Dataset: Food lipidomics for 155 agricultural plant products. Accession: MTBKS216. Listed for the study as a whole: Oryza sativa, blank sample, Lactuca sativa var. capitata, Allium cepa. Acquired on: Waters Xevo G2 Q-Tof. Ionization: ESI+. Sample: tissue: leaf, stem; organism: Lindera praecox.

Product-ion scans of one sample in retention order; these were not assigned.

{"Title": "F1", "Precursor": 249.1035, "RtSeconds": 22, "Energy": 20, "masses": [202.0971, 201.0985, 201.0887, 191.0920, 191.0828, 190.0810, 189.0913, 189.0704, 188.0764, 175.0704, 174.0677, 159.0456, 158.0787, 158.0703, 157.0668, 157.0566, 144.0596, 143.0505, 131.0511, 129.0658, 128.0614, 115.0572], "heights": [9, 10, 36, 8, 15, 8, 51, 9, 8, 15, 100, 55, 11, 27, 20, 8, 12, 9, 28, 17, 8, 14]}

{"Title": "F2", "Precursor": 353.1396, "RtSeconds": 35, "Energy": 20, "masses": [305.1210, 289.0899, 283.0999, 268.0707, 262.0843, 251.0589, 249.0921, 247.0672, 215.0665, 202.0714, 201.0906, 191.0863, 189.0894, 187.0713, 173.0692, 163.0316, 158.0744, 151.0800, 136.0527, 135.0455, 130.0775, 115.0625], "heights": [15, 11, 16, 18, 42, 16, 15, 16, 14, 12, 28, 18, 11, 11, 13, 17, 15, 30, 24, 100, 18, 39]}

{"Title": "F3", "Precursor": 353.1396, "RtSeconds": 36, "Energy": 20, "masses": [304.1154, 290.0890, 283.0905, 279.0948, 269.0830, 267.0725, 261.0941, 252.0770, 246.1089, 239.0776, 235.0722, 203.0559, 201.0946, 191.0890, 178.0788, 151.0772, 151.0434, 147.1136, 145.0266, 142.0851, 135.0549, 135.0461], "heights": [40, 23, 11, 13, 12, 26, 17, 17, 20, 18, 14, 48, 16, 33, 14, 17, 20, 22, 14, 11, 18, 100]}

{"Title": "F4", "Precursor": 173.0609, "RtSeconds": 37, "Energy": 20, "masses": [121.0666, 119.0879, 116.0598, 115.0594, 115.0529, 105.0737], "heights": [14, 6, 7, 100, 33, 10]}

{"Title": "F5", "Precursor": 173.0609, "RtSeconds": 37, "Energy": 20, "masses": [173.0641, 147.0442, 143.0827, 131.0636, 130.0754, 127.0595, 121.0664, 116.0590, 115.0549, 105.0672], "heights": [7, 8, 10, 39, 15, 9, 8, 11, 100, 7]}

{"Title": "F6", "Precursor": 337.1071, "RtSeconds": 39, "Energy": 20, "masses": [290.0940, 289.0820, 279.0534, 274.0730, 267.0722, 266.0583, 262.0833, 261.0867, 246.0697, 237.0493, 232.0832, 231.0853, 231.0734, 209.0615, 204.0942, 203.0866, 202.0824, 191.1013, 185.0641, 136.0482, 135.0536, 135.0403], "heights": [22, 48, 16, 15, 28, 29, 16, 45, 16, 17, 18, 18, 17, 59, 23, 69, 76, 20, 29, 16, 23, 100]}

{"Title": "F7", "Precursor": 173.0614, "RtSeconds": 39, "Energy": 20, "masses": [161.0630, 143.0463, 134.1043, 116.0587, 115.0628, 115.0526, 105.0465], "heights": [12, 8, 7, 26, 15, 100, 7]}

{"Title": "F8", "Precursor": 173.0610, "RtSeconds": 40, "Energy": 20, "masses": [173.0584, 149.0275, 143.0465, 121.0649, 121.0337, 117.0425, 116.0648, 115.0555], "heights": [6, 7, 21, 5, 7, 4, 6, 100]}

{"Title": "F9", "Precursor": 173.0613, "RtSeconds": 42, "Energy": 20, "masses": [162.0577, 146.0683, 143.0606, 127.0571, 118.0893, 115.0563], "heights": [23, 21, 23, 17, 12, 100]}

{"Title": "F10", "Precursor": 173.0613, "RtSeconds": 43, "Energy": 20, "masses": [143.0573, 143.0487, 121.0667, 117.0747, 115.0647, 115.0559], "heights": [12, 9, 9, 13, 14, 100]}

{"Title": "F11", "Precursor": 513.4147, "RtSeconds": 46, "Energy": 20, "masses": [299.9350, 257.2096, 257.1979, 239.2021, 223.2005, 222.2514, 222.1955, 221.1911, 221.1693, 204.1798, 203.1911, 203.1761, 193.1980, 137.1346, 133.0986, 123.1188, 121.1009, 111.1130, 111.0890, 109.1093, 109.1035, 107.0865], "heights": [3, 3, 1, 2, 1, 2, 19, 100, 3, 1, 3, 10, 3, 3, 2, 4, 1, 3, 2, 2, 3, 2]}

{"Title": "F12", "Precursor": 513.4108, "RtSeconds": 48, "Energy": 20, "masses": [258.2254, 257.2065, 239.2053, 223.1984, 222.1943, 221.1916, 203.1891, 203.1790, 194.2019, 193.2060, 161.1342, 147.1187, 137.1395, 137.1333, 134.1107, 133.1093, 123.1171, 119.0851, 109.0962], "heights": [1, 12, 5, 1, 18, 100, 5, 2, 1, 1, 2, 2, 1, 2, 3, 2, 4, 1, 5]}

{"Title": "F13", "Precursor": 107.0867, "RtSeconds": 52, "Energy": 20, "masses": [107.0849, 105.0732], "heights": [100, 33]}

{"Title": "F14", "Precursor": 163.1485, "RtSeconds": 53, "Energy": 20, "masses": [163.1471, 134.1148, 133.0752, 132.0882, 122.0835, 121.1031, 119.0910, 115.0522, 108.0885, 107.0875, 107.0772, 105.0773, 105.0694], "heights": [9, 2, 5, 2, 3, 17, 5, 2, 12, 100, 13, 8, 12]}

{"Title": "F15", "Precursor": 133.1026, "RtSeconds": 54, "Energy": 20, "masses": [133.0998, 131.0904, 117.0746, 107.0832, 105.0794, 105.0691], "heights": [32, 88, 35, 62, 37, 100]}

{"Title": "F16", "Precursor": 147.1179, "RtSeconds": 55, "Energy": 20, "masses": [147.1194, 120.0912, 120.0851, 119.0909, 118.0729, 117.0613, 108.9155, 105.0744, 105.0632], "heights": [48, 14, 23, 100, 26, 21, 17, 56, 14]}

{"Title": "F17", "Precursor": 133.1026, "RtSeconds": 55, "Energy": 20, "masses": [133.1048, 117.0839, 107.0904, 105.0718, 105.0656, 103.0510, 102.0463], "heights": [100, 16, 13, 15, 24, 11, 10]}

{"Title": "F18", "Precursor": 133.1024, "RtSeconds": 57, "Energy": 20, "masses": [115.0558, 105.0720, 103.0597], "heights": [55, 100, 31]}

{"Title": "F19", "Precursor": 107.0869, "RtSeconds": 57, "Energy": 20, "masses": [107.0893], "heights": [100]}

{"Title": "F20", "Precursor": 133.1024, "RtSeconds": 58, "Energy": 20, "masses": [133.1022, 119.0879, 117.0674, 117.0286, 107.0882, 107.0812, 105.0724], "heights": [57, 97, 65, 57, 51, 89, 100]}

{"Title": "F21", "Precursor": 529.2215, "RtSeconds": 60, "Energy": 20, "masses": [529.2205, 494.6733, 443.1593, 379.1757, 378.1864, 378.1638, 377.2058, 377.1753, 365.1918, 365.1762, 309.1212, 309.1083, 307.0966, 295.0924, 292.1029, 291.1099, 291.0948, 280.0701, 279.1010, 279.0696, 254.0504, 253.0499], "heights": [30, 2, 3, 4, 13, 4, 2, 100, 2, 4, 8, 8, 3, 3, 2, 4, 3, 2, 2, 2, 5, 32]}

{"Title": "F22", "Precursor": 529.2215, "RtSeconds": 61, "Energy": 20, "masses": [529.2190, 407.1733, 389.1703, 379.1828, 378.1755, 377.1739, 377.1398, 365.1714, 310.1106, 309.1136, 309.0967, 307.0967, 295.0836, 293.0738, 291.0988, 290.0878, 255.0729, 254.0549, 253.0877, 253.0495, 151.0405, 123.0455], "heights": [63, 5, 5, 6, 36, 100, 5, 6, 6, 17, 8, 7, 15, 5, 10, 6, 9, 22, 6, 40, 8, 5]}

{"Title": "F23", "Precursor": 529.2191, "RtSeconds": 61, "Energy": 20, "masses": [529.2155, 407.1857, 379.1720, 378.1704, 377.1883, 377.1699, 365.1887, 321.1093, 309.1069, 307.0843, 295.1047, 293.0836, 291.1002, 284.0714, 255.0637, 254.0579, 253.0542, 253.0434, 233.0266, 151.0522, 151.0425, 123.0446], "heights": [85, 8, 10, 50, 45, 100, 12, 20, 65, 10, 8, 10, 8, 8, 11, 10, 27, 28, 8, 10, 15, 8]}

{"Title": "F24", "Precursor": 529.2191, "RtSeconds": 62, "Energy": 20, "masses": [407.1920, 407.1360, 379.1906, 379.1748, 378.1755, 377.1778, 365.1789, 323.1004, 310.1089, 309.1092, 307.0981, 295.0922, 292.1098, 291.0961, 279.0642, 255.0591, 254.0668, 254.0426, 253.0598, 253.0483, 227.0732, 171.0784], "heights": [28, 6, 9, 8, 31, 100, 22, 9, 13, 9, 12, 7, 7, 8, 9, 14, 9, 11, 22, 68, 5, 16]}

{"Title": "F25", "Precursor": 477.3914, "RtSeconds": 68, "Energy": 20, "masses": [222.8565, 222.1940, 222.1832, 221.1895, 205.1848, 203.2587, 203.1797, 193.1888, 175.1502, 165.1322, 165.1218, 149.1250, 137.1295, 135.1110, 133.1019, 123.1194, 123.1117, 122.1127, 121.1130, 119.0869, 109.1024, 107.0824], "heights": [11, 8, 6, 100, 2, 3, 35, 5, 3, 7, 4, 3, 2, 4, 3, 2, 6, 10, 4, 6, 10, 6]}

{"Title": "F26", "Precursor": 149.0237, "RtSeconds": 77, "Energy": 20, "masses": [106.0717], "heights": [100]}

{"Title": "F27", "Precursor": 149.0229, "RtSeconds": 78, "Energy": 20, "masses": [102.9809], "heights": [100]}

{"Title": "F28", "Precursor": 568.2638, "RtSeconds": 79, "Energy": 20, "masses": [486.5561, 303.1492, 267.1256, 266.1305, 266.1177, 266.1031, 257.1525, 250.0909, 249.0924, 249.0750, 249.0474, 247.0950, 236.0814, 229.1524, 219.0758, 217.1304, 203.0874, 201.0822, 179.0891, 175.0759, 163.0379, 135.0421], "heights": [3, 4, 8, 3, 11, 10, 17, 14, 100, 28, 3, 4, 7, 3, 16, 6, 7, 3, 3, 3, 3, 5]}

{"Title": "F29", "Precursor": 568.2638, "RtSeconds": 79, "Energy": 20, "masses": [568.2677, 286.1395, 275.1422, 266.1206, 264.0959, 258.1532, 257.1597, 257.1457, 250.0938, 249.0887, 241.1506, 236.0846, 233.0860, 229.1221, 221.0745, 220.1047, 219.0876, 219.0776, 216.1083, 203.0819, 191.0771, 187.0753], "heights": [10, 2, 3, 9, 4, 7, 10, 9, 15, 100, 3, 6, 5, 4, 5, 3, 6, 4, 5, 3, 7, 3]}

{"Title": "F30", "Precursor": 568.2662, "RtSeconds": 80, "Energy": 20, "masses": [568.2632, 522.2798, 360.2876, 295.0871, 266.1153, 264.1117, 258.1564, 257.1578, 250.0918, 249.0913, 221.0745, 219.0776, 219.0652, 191.0892, 191.0702, 189.0902, 189.0796, 187.0761, 187.0471, 175.0781, 137.0562, 123.1081], "heights": [6, 16, 8, 13, 7, 4, 5, 23, 22, 100, 4, 6, 3, 9, 4, 4, 3, 4, 4, 5, 4, 10]}

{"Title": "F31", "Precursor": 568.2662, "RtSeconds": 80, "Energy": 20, "masses": [266.1228, 266.1090, 257.1607, 257.1452, 251.1179, 250.0939, 249.1061, 249.0897, 249.0684, 247.0899, 234.0951, 220.0787, 219.0818, 216.1069, 205.0613, 203.0845, 191.0904, 191.0264, 189.0890, 187.0805, 175.0782, 144.0951], "heights": [9, 12, 16, 5, 5, 6, 15, 100, 26, 13, 5, 11, 19, 7, 7, 4, 6, 5, 12, 5, 21, 5]}

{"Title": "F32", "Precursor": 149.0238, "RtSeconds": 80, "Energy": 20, "masses": [146.7629], "heights": [100]}

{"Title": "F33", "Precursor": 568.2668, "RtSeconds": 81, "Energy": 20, "masses": [568.2592, 304.1546, 285.1400, 268.1145, 267.1181, 266.1180, 258.1658, 258.1562, 257.1552, 250.0987, 250.0824, 249.0917, 249.0665, 236.0814, 230.1617, 222.0990, 219.0809, 203.1071, 189.0916, 176.0817, 175.0775, 163.0337], "heights": [4, 3, 6, 3, 4, 12, 4, 6, 13, 15, 11, 100, 7, 8, 5, 4, 17, 3, 10, 5, 3, 5]}

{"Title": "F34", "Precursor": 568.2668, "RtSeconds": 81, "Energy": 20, "masses": [568.2684, 267.1161, 266.1163, 264.1011, 257.1535, 251.0798, 250.0978, 249.0937, 236.0898, 233.0807, 229.1589, 220.0792, 219.0793, 219.0722, 203.0721, 201.0639, 197.8160, 191.0350, 189.0950, 187.0759, 175.0688, 163.0373], "heights": [3, 5, 7, 11, 17, 3, 19, 100, 4, 5, 6, 6, 8, 3, 11, 4, 5, 4, 6, 5, 6, 6]}

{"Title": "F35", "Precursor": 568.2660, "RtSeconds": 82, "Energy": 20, "masses": [379.8876, 303.1609, 266.1223, 266.1079, 257.1507, 250.1008, 250.0845, 249.0898, 248.0805, 235.0683, 221.0944, 221.0758, 220.0775, 219.0778, 202.1001, 201.0558, 193.1016, 191.0822, 191.0432, 189.0995, 189.0878, 175.0694], "heights": [3, 3, 11, 9, 18, 7, 3, 100, 3, 3, 3, 19, 15, 8, 3, 3, 3, 9, 3, 8, 8, 3]}

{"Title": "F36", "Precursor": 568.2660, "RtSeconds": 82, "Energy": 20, "masses": [568.2698, 430.7353, 303.1581, 266.1318, 266.1126, 264.0993, 258.1710, 258.1535, 257.1544, 251.0890, 250.0927, 249.0925, 247.0764, 236.0894, 235.0829, 220.0808, 219.0821, 203.0779, 163.0425, 159.0786, 121.0932, 109.1069], "heights": [17, 4, 5, 5, 14, 3, 4, 7, 26, 3, 39, 100, 5, 4, 6, 9, 9, 4, 3, 5, 18, 4]}

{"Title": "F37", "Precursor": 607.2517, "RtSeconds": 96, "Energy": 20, "masses": [607.2551, 579.2693, 579.2367, 548.2705, 548.2267, 547.2483, 547.2171, 520.1932, 519.2521, 519.2300, 487.2149, 477.2341, 477.2049, 476.2516, 474.2042, 448.2306, 447.2220, 447.1911, 446.2234, 446.1987, 433.1977, 178.1214], "heights": [100, 17, 9, 5, 7, 13, 27, 4, 10, 26, 4, 4, 8, 4, 14, 4, 16, 8, 6, 5, 5, 5]}

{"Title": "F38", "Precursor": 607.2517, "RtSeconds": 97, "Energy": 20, "masses": [607.2568, 580.2565, 579.2747, 579.2456, 548.2441, 548.2181, 548.1794, 547.2322, 519.2365, 487.2033, 482.4035, 476.2155, 475.2062, 461.2392, 460.2009, 447.2217, 446.2184, 445.1666, 433.1879, 422.1994, 419.3810, 368.1772], "heights": [100, 2, 3, 7, 3, 3, 3, 43, 34, 3, 4, 2, 11, 2, 3, 7, 5, 2, 3, 2, 2, 4]}

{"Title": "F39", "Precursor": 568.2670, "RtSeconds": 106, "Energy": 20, "masses": [568.2697, 398.1373, 303.1557, 267.1132, 266.1227, 266.1098, 264.1048, 258.1611, 257.1540, 250.0977, 249.0906, 233.0920, 231.0791, 230.1192, 227.1040, 219.0812, 217.0822, 201.0856, 193.1040, 191.0868, 189.0951, 163.0468], "heights": [5, 4, 2, 4, 5, 2, 2, 7, 19, 24, 100, 2, 2, 3, 5, 21, 3, 4, 3, 6, 4, 2]}

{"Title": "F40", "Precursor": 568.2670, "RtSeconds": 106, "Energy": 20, "masses": [568.2644, 279.0630, 266.1145, 257.1504, 250.0937, 249.0921, 236.0794, 233.0796, 221.0796, 220.0858, 219.0717, 203.1094, 197.0979, 191.0862, 189.0845, 187.0731, 177.0604, 173.0634, 169.1090, 163.0368, 161.0631, 161.0518], "heights": [4, 3, 18, 9, 3, 100, 5, 5, 5, 3, 5, 3, 3, 3, 7, 4, 3, 3, 3, 3, 4, 5]}

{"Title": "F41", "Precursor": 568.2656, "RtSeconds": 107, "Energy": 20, "masses": [568.2595, 303.1613, 267.1225, 266.1209, 266.1100, 258.1652, 257.1542, 251.9520, 250.1019, 250.0822, 249.0903, 229.1542, 221.0744, 220.0826, 219.0826, 219.0702, 205.0547, 203.0710, 201.0781, 191.0895, 173.1009, 161.0664], "heights": [5, 3, 5, 15, 11, 2, 21, 4, 22, 9, 100, 3, 13, 3, 8, 4, 3, 3, 6, 4, 3, 4]}

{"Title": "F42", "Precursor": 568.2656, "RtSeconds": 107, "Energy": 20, "masses": [568.2667, 266.1145, 264.0956, 258.1587, 257.1559, 250.0972, 249.0905, 241.1591, 236.0801, 233.0792, 219.0757, 217.1236, 215.1388, 192.0881, 191.0355, 171.0820, 163.0471, 163.0349, 161.0583, 159.0842, 147.0751, 135.0434], "heights": [5, 10, 3, 7, 15, 15, 100, 3, 9, 2, 12, 3, 3, 2, 2, 2, 4, 8, 3, 2, 4, 9]}

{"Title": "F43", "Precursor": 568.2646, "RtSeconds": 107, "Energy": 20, "masses": [568.2609, 303.1673, 267.1435, 267.1233, 266.1239, 266.1148, 257.1575, 250.0945, 249.0955, 249.0828, 236.0863, 233.0893, 231.1403, 221.0903, 219.0764, 217.0874, 191.0881, 189.0945, 189.0506, 175.0560, 163.0391, 139.0107], "heights": [8, 3, 5, 3, 3, 10, 24, 19, 100, 47, 4, 4, 5, 4, 10, 4, 3, 4, 4, 4, 9, 4]}

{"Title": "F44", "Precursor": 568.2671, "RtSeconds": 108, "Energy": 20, "masses": [568.2589, 523.2455, 285.1521, 266.1154, 264.1055, 258.1526, 257.1562, 250.1017, 250.0919, 249.0904, 236.0766, 229.1227, 219.0825, 217.0656, 201.0750, 199.1162, 191.0972, 191.0856, 189.0916, 185.1372, 175.0774, 163.0441], "heights": [7, 2, 4, 11, 2, 4, 23, 8, 17, 100, 10, 3, 13, 2, 2, 3, 3, 7, 6, 3, 4, 4]}

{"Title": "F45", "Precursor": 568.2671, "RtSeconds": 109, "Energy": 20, "masses": [303.1741, 266.1201, 257.1624, 257.1498, 251.0964, 250.0961, 250.0837, 249.1730, 249.0971, 249.0853, 240.1516, 235.0802, 221.0820, 219.0759, 194.1048, 191.0434, 190.0848, 187.1083, 175.0744, 165.0460, 163.0719, 131.0731], "heights": [9, 18, 16, 23, 6, 31, 13, 16, 86, 100, 8, 6, 13, 12, 11, 7, 7, 6, 8, 7, 14, 22]}

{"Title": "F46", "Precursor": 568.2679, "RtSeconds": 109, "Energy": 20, "masses": [380.1921, 293.0840, 275.1230, 267.1144, 266.1165, 257.1615, 252.1135, 251.1037, 250.0963, 250.0812, 249.0896, 247.0765, 236.0905, 221.0835, 221.0523, 220.0815, 219.0854, 219.0734, 218.1358, 201.0913, 191.0848, 187.0812], "heights": [3, 3, 3, 4, 13, 8, 3, 3, 8, 4, 100, 3, 5, 3, 3, 4, 7, 19, 3, 3, 3, 6]}

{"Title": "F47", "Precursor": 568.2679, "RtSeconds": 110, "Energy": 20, "masses": [568.2646, 359.0887, 275.0848, 267.1270, 266.1338, 266.1097, 263.0512, 260.1575, 257.1641, 257.1509, 250.0938, 249.0936, 249.0844, 236.0859, 221.0861, 219.0806, 192.0920, 191.0912, 191.0821, 189.0898, 175.0814, 106.0723], "heights": [14, 20, 7, 9, 5, 19, 6, 5, 4, 15, 42, 100, 42, 6, 25, 16, 11, 9, 6, 6, 5, 5]}

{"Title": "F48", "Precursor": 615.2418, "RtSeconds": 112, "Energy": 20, "masses": [615.2382, 585.2092, 584.2281, 583.2153, 558.2281, 557.2223, 556.2263, 555.2260, 484.1981, 483.1985, 483.1746, 482.1985, 482.1730, 481.1866, 468.1726, 467.1665, 457.2028, 456.2067, 455.2096, 454.1902, 454.1545, 453.1565], "heights": [40, 5, 6, 23, 11, 24, 58, 100, 10, 9, 7, 29, 6, 33, 8, 5, 5, 6, 22, 9, 6, 9]}

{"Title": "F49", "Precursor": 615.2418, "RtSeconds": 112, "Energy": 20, "masses": [615.2395, 587.2175, 584.2150, 583.2192, 558.2284, 557.2278, 556.2257, 556.1846, 555.2212, 527.1840, 484.2089, 483.2140, 483.1869, 482.1981, 482.1780, 481.1874, 469.1891, 468.1791, 457.1980, 456.2128, 455.2066, 453.1564], "heights": [35, 5, 4, 14, 5, 27, 48, 5, 100, 5, 6, 5, 11, 24, 10, 21, 5, 7, 5, 8, 19, 10]}

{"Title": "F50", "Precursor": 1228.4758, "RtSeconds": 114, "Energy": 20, "masses": [1198.5033, 1198.4473, 1197.4263, 1197.2905, 1196.4398, 1165.4220, 849.4835, 616.2485, 616.2044, 616.1235, 615.2414, 614.2397, 614.1750, 613.2217, 584.2204, 583.2111, 582.1999, 556.2515, 556.2101, 555.2266, 553.2284, 382.3605], "heights": [2, 6, 18, 2, 9, 11, 2, 27, 10, 2, 98, 100, 2, 11, 14, 11, 15, 4, 9, 32, 2, 4]}

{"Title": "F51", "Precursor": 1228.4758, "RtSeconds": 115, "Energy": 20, "masses": [1228.4904, 1198.4720, 1198.4174, 1197.4392, 1196.5132, 1196.4550, 1166.4315, 617.2375, 616.2820, 616.2400, 616.1994, 615.2405, 614.2350, 613.2271, 584.2100, 583.2242, 583.1749, 582.2050, 556.2333, 556.2068, 555.2420, 555.2129], "heights": [9, 7, 3, 11, 1, 6, 3, 2, 5, 26, 2, 95, 100, 4, 6, 12, 2, 9, 3, 2, 5, 12]}

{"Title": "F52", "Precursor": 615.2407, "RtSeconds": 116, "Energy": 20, "masses": [615.2315, 583.2056, 557.2387, 557.2139, 556.2262, 555.2189, 527.2095, 514.2209, 513.2045, 495.2118, 484.1956, 483.2130, 483.1885, 482.3938, 482.2113, 482.1850, 481.1983, 481.1758, 469.1553, 455.2120, 454.1526, 453.1509], "heights": [74, 7, 13, 15, 55, 100, 8, 8, 7, 9, 6, 6, 25, 6, 14, 56, 27, 30, 6, 6, 6, 6]}

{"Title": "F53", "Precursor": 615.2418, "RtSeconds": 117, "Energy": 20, "masses": [615.2369, 585.2416, 583.2207, 582.2092, 582.1796, 558.2122, 557.2239, 557.2049, 556.2435, 556.2156, 555.2190, 483.1941, 482.2016, 482.1826, 481.2106, 481.1866, 481.1540, 467.1779, 453.1463, 205.1604, 189.1239, 145.0437], "heights": [79, 11, 16, 11, 17, 13, 15, 18, 12, 16, 100, 37, 66, 39, 11, 46, 11, 19, 12, 20, 21, 11]}

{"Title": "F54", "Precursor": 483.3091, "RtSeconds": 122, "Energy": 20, "masses": [302.1782, 301.1937, 301.1753, 287.1617, 259.1724, 248.2162, 245.1170, 219.0899, 219.0655, 217.0943, 205.0421, 203.1120, 203.0991, 191.0585, 186.0836, 185.0938, 177.0566, 149.0621, 137.1366, 123.1300, 121.0978, 121.0720], "heights": [20, 14, 24, 31, 36, 13, 14, 26, 46, 19, 44, 23, 13, 13, 16, 15, 13, 13, 100, 24, 13, 13]}

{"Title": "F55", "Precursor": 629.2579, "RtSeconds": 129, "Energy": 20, "masses": [601.2597, 572.2370, 571.2464, 571.2175, 570.2524, 570.2247, 569.2381, 542.2073, 510.1757, 495.1911, 484.1954, 483.1911, 482.2099, 482.1820, 481.1902, 481.1571, 468.1937, 468.1722, 456.2039, 455.2115, 454.1631, 453.1446], "heights": [4, 11, 13, 22, 30, 28, 100, 7, 4, 10, 4, 17, 8, 26, 28, 9, 4, 13, 8, 32, 5, 8]}

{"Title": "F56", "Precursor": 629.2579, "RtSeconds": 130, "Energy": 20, "masses": [629.2639, 597.2380, 572.2410, 571.2407, 571.2188, 570.2453, 570.2272, 569.2410, 541.2441, 528.2335, 527.2253, 483.1921, 483.1720, 483.1085, 482.1895, 481.2025, 481.1838, 468.1786, 467.1626, 456.2110, 455.2061, 453.1542], "heights": [31, 4, 5, 21, 7, 46, 33, 100, 4, 4, 4, 14, 5, 4, 27, 9, 22, 7, 8, 11, 16, 13]}

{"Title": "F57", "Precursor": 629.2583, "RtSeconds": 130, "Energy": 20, "masses": [572.2507, 571.4737, 571.2358, 570.2618, 570.2372, 569.2388, 542.2397, 541.2581, 483.1957, 482.2029, 482.1852, 481.1830, 481.1589, 469.1716, 468.1789, 467.1734, 457.2145, 456.1953, 455.2218, 455.2000, 454.1698, 453.1611], "heights": [5, 9, 36, 13, 37, 100, 3, 3, 15, 11, 25, 19, 4, 6, 5, 5, 7, 5, 10, 9, 4, 4]}

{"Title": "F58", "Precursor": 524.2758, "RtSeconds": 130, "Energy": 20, "masses": [524.2746, 266.1153, 264.1052, 259.1701, 250.0903, 249.0921, 231.1374, 219.0854, 203.1837, 203.1081, 203.0897, 191.1007, 189.0932, 177.0896, 163.0800, 161.0556, 160.0928, 151.0747, 147.0459, 145.0578, 138.0604, 137.0562], "heights": [15, 31, 27, 46, 50, 100, 40, 13, 10, 23, 24, 49, 38, 29, 17, 19, 12, 13, 10, 15, 12, 14]}

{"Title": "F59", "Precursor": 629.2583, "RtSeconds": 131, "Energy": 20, "masses": [629.2574, 601.2318, 572.2544, 571.2429, 571.2119, 570.2425, 569.2377, 495.2065, 483.1867, 482.2070, 482.1839, 481.1966, 481.1794, 473.5303, 468.1927, 468.1689, 467.1797, 457.1957, 456.2169, 455.2151, 453.1587, 453.1441], "heights": [39, 7, 15, 27, 5, 53, 100, 5, 21, 14, 14, 15, 17, 4, 4, 4, 5, 4, 7, 24, 9, 5]}

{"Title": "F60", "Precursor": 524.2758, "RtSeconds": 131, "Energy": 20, "masses": [524.2786, 266.1169, 264.1084, 264.0959, 259.1743, 259.1623, 250.1020, 250.0880, 249.0904, 231.1378, 217.1266, 203.1043, 191.1105, 189.0931, 178.0934, 177.0965, 177.0832, 175.0702, 161.0606, 160.1265, 137.0585, 121.1012], "heights": [25, 36, 6, 10, 12, 19, 13, 10, 100, 21, 12, 22, 21, 23, 6, 12, 8, 7, 12, 7, 31, 6]}

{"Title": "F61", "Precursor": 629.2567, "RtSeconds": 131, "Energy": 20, "masses": [629.2552, 572.2636, 571.2384, 570.2419, 569.2661, 569.2314, 526.1943, 513.2004, 483.1996, 482.1914, 481.1993, 481.1765, 469.2389, 469.1971, 469.1742, 468.1668, 456.2155, 455.2088, 454.2014, 453.1599, 453.1405, 452.1894], "heights": [47, 7, 21, 46, 19, 100, 4, 4, 18, 37, 12, 28, 5, 6, 7, 13, 8, 30, 5, 6, 4, 5]}

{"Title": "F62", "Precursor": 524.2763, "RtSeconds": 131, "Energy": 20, "masses": [524.2750, 267.1124, 266.1152, 264.1042, 259.1763, 250.0916, 249.0916, 249.0598, 248.0788, 231.1465, 231.1366, 217.1254, 203.1103, 191.1055, 189.0941, 177.0961, 175.0817, 163.0766, 161.0587, 149.0589, 137.0633, 135.0290], "heights": [43, 20, 40, 12, 8, 11, 100, 24, 11, 12, 17, 9, 13, 15, 20, 8, 8, 14, 10, 17, 14, 8]}

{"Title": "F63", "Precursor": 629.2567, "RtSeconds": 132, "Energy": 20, "masses": [629.2549, 601.2227, 600.2237, 572.2497, 571.2577, 571.2287, 570.2333, 569.2402, 484.2105, 483.1839, 482.2032, 482.1815, 481.1943, 481.1542, 468.1743, 457.2049, 456.1892, 455.2363, 455.1995, 455.1475, 454.1504, 453.1465], "heights": [60, 5, 4, 6, 10, 9, 53, 100, 6, 18, 12, 31, 37, 4, 19, 9, 4, 4, 24, 5, 8, 8]}
